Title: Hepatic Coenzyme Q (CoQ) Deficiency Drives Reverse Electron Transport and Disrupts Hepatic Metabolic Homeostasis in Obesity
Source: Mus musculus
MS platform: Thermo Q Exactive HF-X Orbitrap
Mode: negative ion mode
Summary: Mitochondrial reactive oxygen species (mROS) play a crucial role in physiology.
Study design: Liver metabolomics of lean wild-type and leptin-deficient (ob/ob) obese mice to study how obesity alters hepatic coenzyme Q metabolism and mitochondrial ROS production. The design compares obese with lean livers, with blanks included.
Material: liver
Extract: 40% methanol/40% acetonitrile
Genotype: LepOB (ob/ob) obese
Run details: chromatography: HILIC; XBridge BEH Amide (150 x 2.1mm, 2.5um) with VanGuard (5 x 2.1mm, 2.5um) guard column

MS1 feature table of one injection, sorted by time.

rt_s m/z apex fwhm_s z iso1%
1139 135.929 2.0e4 74 - -
1139 137.061 1.7e4 158 - -
1141 116.900 2.0e5 72 - -
1141 221.801 1.8e5 60 - -
1141 238.877 1.2e5 87 - -
1141 89.024 1.0e5 22 - -
1141 293.176 7.0e4 136 1 22
1141 273.886 6.4e4 51 - -
1141 159.887 5.6e4 54 - -
1141 212.800 5.1e4 47 - -
1141 181.917 4.9e4 29 - -
1141 360.820 3.8e4 45 - -
1141 92.977 3.4e4 36 - -
1141 330.662 3.2e4 20 - -
1141 227.794 2.9e4 58 - -
1141 270.850 2.5e4 57 - -
1141 94.957 2.2e4 64 - -
1141 194.877 2.1e4 56 - -
1141 177.983 1.8e4 157 - -
1141 218.922 1.7e4 53 - -
1141 176.911 1.7e4 52 - -
1141 267.877 1.6e4 29 - -
1141 385.208 1.6e4 96 - -
1142 116.899 1.4e5 69 - -
1142 178.944 1.4e5 51 - -
1142 100.986 1.2e5 11 - -
1142 94.930 3.0e4 9 - -
1142 98.934 2.9e4 52 - -
1142 201.855 2.5e4 41 - -
1142 102.064 2.4e4 143 - -
1142 138.946 2.1e4 29 - -
1142 241.217 1.7e4 179 - -
1144 122.968 4.8e4 74 - -
1144 184.968 2.7e4 49 - -
1144 182.940 1.7e4 46 - -
1144 265.148 1.6e4 75 - -
1145 204.971 1.3e5 10 - -
1145 140.978 2.7e4 70 - -
1145 139.979 2.4e4 62 - -
1145 270.893 1.6e4 33 - -
1145 116.963 1.6e4 21 - -
1146 182.955 1.1e5 55 - -
1146 112.923 1.1e5 12 - -
1146 180.992 5.5e4 97 - -
1146 417.322 5.4e4 110 1 27
1146 219.176 4.8e4 145 1 23
1146 206.950 4.6e4 15 - -
1146 114.936 4.4e4 10 - -
1146 336.776 4.0e4 48 - -
1146 251.838 3.6e4 39 - -
1146 216.924 3.3e4 41 - -
1146 244.906 2.8e4 98 - -
1146 246.963 2.4e4 85 - -
1146 338.774 2.3e4 53 - -
1146 216.976 2.0e4 10 - -
1146 252.890 1.9e4 35 - -
1146 248.847 1.9e4 24 - -
1146 148.950 1.8e4 92 - -
1146 262.919 1.8e4 98 - -
1146 187.101 1.7e4 155 - -
1146 268.924 1.7e4 112 - -
1148 214.798 4.0e4 47 - -
1148 94.066 2.1e4 116 - -
1148 334.658 1.8e4 29 - -
1149 172.917 2.0e4 17 - -
1151 225.796 1.1e5 58 - -
1151 198.966 1.0e5 44 - -
1151 115.077 8.8e4 86 1 8
1151 136.967 7.1e4 51 - -
1151 157.989 5.9e4 107 - -
1151 192.879 5.1e4 96 - -
1151 94.964 3.5e4 10 - -
1151 174.913 3.5e4 44 - -
1151 205.160 3.2e4 138 - -
1151 214.833 2.9e4 105 - -
1151 332.660 2.8e4 29 - -
1151 334.778 2.7e4 36 - -
1151 203.853 2.3e4 38 - -
1151 362.819 1.8e4 38 - -
1151 161.885 1.6e4 20 - -
1152 228.932 1.9e5 120 - -
1152 249.841 1.7e5 52 - -
1152 87.045 1.3e5 16 - -
1152 105.955 1.3e5 9 - -
1152 236.879 1.3e5 85 - -
1152 204.971 1.2e5 14 - -
1152 179.919 1.1e5 79 - -
1152 100.986 9.9e4 11 - -
1152 90.971 9.8e4 28 - -
1152 89.025 8.8e4 38 - -
1152 182.989 8.5e4 140 - -
1152 138.860 8.3e4 52 - -
1152 238.757 4.5e4 37 - -
1152 180.942 4.2e4 13 - -
1152 268.851 3.4e4 58 - -
1152 240.876 3.1e4 68 - -
1152 358.822 2.9e4 51 - -
1152 269.875 1.6e4 46 - -
1152 173.000 1.6e4 14 - -
1153 182.922 2.0e4 20 - -
1156 94.964 3.3e4 24 - -
1159 87.045 1.3e5 7 - -
1159 174.975 1.7e4 78 - -
1163 100.986 9.2e4 51 - -
1163 294.904 6.4e4 107 - -
1163 150.938 5.4e4 143 - -
1163 204.913 4.4e4 108 - -
1163 94.997 3.9e4 22 - -
1163 181.917 3.5e4 26 - -
1163 180.943 3.2e4 13 - -
1163 180.840 2.4e4 10 - -
1163 223.002 2.4e4 128 - -
1163 197.093 2.2e4 102 - -
1163 310.878 1.6e4 79 - -
1165 162.960 2.1e5 54 - -
1165 310.935 4.1e4 75 - -
1165 150.112 3.1e4 113 - -
1165 116.935 2.4e4 122 - -
1165 108.082 1.9e4 106 - -
1165 212.075 1.6e4 126 - -
1166 114.936 5.1e4 17 - -
1166 222.927 4.1e4 111 - -
1166 206.950 4.0e4 17 - -
1166 178.843 3.5e4 23 - -
1166 334.896 3.2e4 80 - -
1168 198.966 9.1e4 11 - -
1168 176.843 4.7e4 18 - -
1168 178.841 3.2e4 14 - -
1168 94.998 2.9e4 22 - -
1168 169.878 2.5e4 19 - -
1168 94.964 2.1e4 39 - -
1171 160.912 1.6e4 29 - -
1172 167.878 2.5e4 40 - -
1175 146.909 7.7e4 186 - -
1176 180.942 1.6e4 10 - -
1178 114.936 5.9e4 45 - -
1178 148.907 3.0e4 7 - -
1178 162.104 1.8e4 105 - -
1179 156.944 6.1e4 9 - -
1184 222.915 9.9e4 118 - -
1184 115.077 8.2e4 14 - -
1184 156.943 7.4e4 7 - -
1184 270.943 7.0e4 272 - -
1184 126.905 2.8e4 31 - -
1184 180.926 1.7e4 88 - -
1185 262.907 6.3e4 114 - -
1189 87.045 1.3e5 13 - -
1189 90.971 1.1e5 20 - -
1189 198.966 9.7e4 59 - -
1189 328.879 3.7e4 79 - -
1189 156.005 1.9e4 7 - -
1189 280.939 1.6e4 54 - -
1192 148.907 3.1e4 49 - -
1194 208.935 1.4e5 87 - -
1194 156.943 6.8e4 10 - -
1194 190.931 3.9e4 109 - -
1194 126.905 3.2e4 6 - -
1195 90.971 1.0e5 16 - -
1195 210.932 5.2e4 79 - -
1198 136.863 1.6e5 21 - -
1198 115.077 7.9e4 24 - -
1198 168.949 4.3e4 175 - -
1198 126.905 3.4e4 10 - -
1198 232.941 3.4e4 96 - -
1198 256.902 2.7e4 79 - -
1198 376.907 1.6e4 48 - -
1199 94.998 2.0e4 29 - -
1201 156.943 6.8e4 12 - -
1201 94.998 1.7e4 11 - -
1205 298.913 2.1e4 125 - -
1205 140.986 1.7e4 28 - -
1210 90.971 9.7e4 9 - -
1211 156.943 5.3e4 9 - -
1217 126.905 3.3e4 15 - -
1229 95.980 1.3e5 45 - -
1229 198.954 1.2e5 109 - -
1229 264.926 8.3e4 96 - -
1229 210.959 6.7e4 128 - -
1229 156.943 5.4e4 15 - -
1229 126.905 3.8e4 10 - -
1229 370.890 3.0e4 90 - -
1244 90.971 1.1e5 47 - -
1244 156.943 5.1e4 25 - -
1244 114.936 3.7e4 58 - -
1244 386.921 2.1e4 65 - -
1246 204.971 1.2e5 37 - -
1246 304.918 6.7e4 102 - -
1246 126.905 3.4e4 51 - -
1246 148.907 2.6e4 9 - -
1246 238.946 2.3e4 99 - -
1247 298.901 2.0e4 70 - -
1263 146.966 9.1e4 58 - -
1265 204.971 8.3e4 14 - -
1265 181.917 1.7e4 11 - -
1277 204.971 7.0e4 15 - -
1277 141.048 2.1e4 20 - -
1280 217.063 1.7e4 6 - -
1281 155.874 1.4e5 156 - -
1283 216.946 1.8e4 17 - -
1285 138.860 8.7e4 18 - -
1286 103.957 1.8e5 76 - -
1286 116.929 1.2e5 84 - -
1287 112.923 8.6e4 17 - -
1287 182.922 3.4e4 29 - -
1287 180.942 2.4e4 22 - -
1287 126.905 2.2e4 14 - -
1287 148.907 2.2e4 13 - -
1297 182.922 3.7e4 25 - -
1300 141.048 2.1e4 7 - -
1300 217.063 2.0e4 7 - -
1304 116.929 1.2e5 5 - -
1305 140.987 3.3e4 21 - -
1305 180.943 2.6e4 17 - -
1311 216.944 2.2e4 16 - -
1312 116.929 1.7e5 10 - -
1312 181.917 4.3e4 39 - -
1312 217.061 2.7e4 16 - -
